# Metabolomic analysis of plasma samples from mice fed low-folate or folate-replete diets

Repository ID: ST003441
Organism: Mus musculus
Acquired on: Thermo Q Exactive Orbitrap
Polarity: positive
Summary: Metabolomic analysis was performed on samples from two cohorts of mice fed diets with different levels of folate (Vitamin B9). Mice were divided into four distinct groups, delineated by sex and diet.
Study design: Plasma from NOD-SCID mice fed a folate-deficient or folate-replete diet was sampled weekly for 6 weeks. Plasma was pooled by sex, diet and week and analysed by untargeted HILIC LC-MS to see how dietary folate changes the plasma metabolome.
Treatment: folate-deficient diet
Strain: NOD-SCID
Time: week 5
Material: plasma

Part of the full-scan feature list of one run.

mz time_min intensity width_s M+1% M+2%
413.860 17.91 1.5e6 16 - -
550.838 17.91 1.5e6 15 - -
236.922 17.91 1.5e6 20 - -
539.847 17.91 1.4e6 15 - -
603.820 17.91 1.2e6 15 - -
592.803 17.93 6.8e6 17 9 -
179.065 17.93 3.4e6 24 8 -
435.855 17.93 2.2e6 17 - -
393.864 17.93 1.7e6 15 - -
466.856 17.93 1.5e6 14 - -
497.855 17.93 1.5e6 15 - -
381.877 17.93 1.5e6 17 - -
711.755 17.93 1.3e6 11 - -
128.949 17.95 3.0e6 21 - -
213.110 17.95 1.4e6 21 - -
128.915 17.99 1.6e6 16 - -
135.102 18.02 3.4e7 105 - -
89.060 18.02 4.5e6 133 - -
212.033 18.02 2.3e6 29 - -
324.908 18.16 2.0e6 13 - -
258.936 18.18 3.1e6 13 - -
112.980 18.24 3.5e6 14 - -
250.892 18.24 2.4e6 12 - -
290.884 18.24 2.1e6 14 - -
73.065 18.26 3.5e6 114 - -
184.920 18.26 1.2e6 15 - -
144.928 18.28 2.1e7 15 1 8
78.956 18.32 1.8e6 19 - -
266.866 18.32 1.3e6 14 - -
160.901 18.38 1.5e7 14 1 14
176.875 18.40 6.2e6 7 - -
94.930 18.44 3.5e6 16 - -
178.873 18.44 1.4e6 14 - -
243.981 18.46 1.3e6 24 - -
250.051 18.58 8.8e6 59 - -
136.105 18.88 1.7e6 8 - -
128.954 19.00 2.8e6 13 - -
128.954 19.22 2.9e6 10 - -
128.954 19.42 2.6e6 11 - -
171.113 19.76 1.3e6 100 - -
128.954 19.87 2.1e6 7 - -
212.095 19.93 4.2e7 81 7 4
135.102 19.93 3.3e7 19 - -
234.077 19.95 6.8e6 63 8 -
